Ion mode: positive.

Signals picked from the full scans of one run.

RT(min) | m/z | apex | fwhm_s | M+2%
14.97 | 590.578 | 2.3e1 | 6 | -
14.98 | 141.991 | 5.8e1 | 7 | -
14.98 | 618.602 | 2.0e1 | 5 | -
14.98 | 244.892 | 1.7e1 | 4 | -
14.98 | 354.340 | 5.1e1 | 5 | -
14.98 | 311.262 | 2.3e1 | 4 | -
14.98 | 564.553 | 2.1e1 | 6 | -
14.98 | 593.593 | 1.8e1 | 6 | -
14.98 | 568.577 | 1.6e1 | 6 | -
14.98 | 486.304 | 1.5e1 | 6 | -
14.99 | 144.987 | 4.0e1 | 11 | -
14.99 | 449.271 | 3.6e1 | 9 | -
14.99 | 824.573 | 3.5e1 | 8 | -
14.99 | 552.549 | 2.5e1 | 7 | -
14.99 | 506.484 | 2.4e1 | 5 | -
14.99 | 537.534 | 2.1e1 | 7 | -
14.99 | 927.255 | 1.6e1 | 4 | -
14.99 | 432.221 | 1.5e1 | 3 | -
15.00 | 829.521 | 6.6e1 | 4 | -
15.00 | 617.436 | 3.7e1 | 4 | -
15.00 | 341.174 | 3.6e1 | 4 | -
15.00 | 281.257 | 3.2e1 | 3 | -
15.00 | 592.594 | 2.5e1 | 6 | -
15.00 | 548.530 | 2.5e1 | 7 | -
15.00 | 538.202 | 1.5e1 | 8 | -
15.01 | 447.256 | 4.6e1 | 5 | -
15.01 | 790.538 | 2.8e1 | 4 | -
15.01 | 748.486 | 2.0e1 | 4 | -
15.01 | 117.962 | 2.0e1 | 6 | -
15.01 | 512.524 | 1.9e1 | 5 | -
15.01 | 163.993 | 1.8e1 | 6 | -
15.01 | 182.198 | 1.6e1 | 7 | -
15.02 | 735.472 | 4.9e1 | 8 | -
15.02 | 437.111 | 2.8e1 | 4 | -
15.02 | 576.553 | 2.6e1 | 5 | -
15.02 | 560.528 | 2.0e1 | 7 | -
15.02 | 715.208 | 1.6e1 | 16 | -
15.03 | 336.329 | 4.0e1 | 5 | -
15.03 | 524.530 | 3.3e1 | 5 | -
15.03 | 554.449 | 1.8e1 | 5 | -
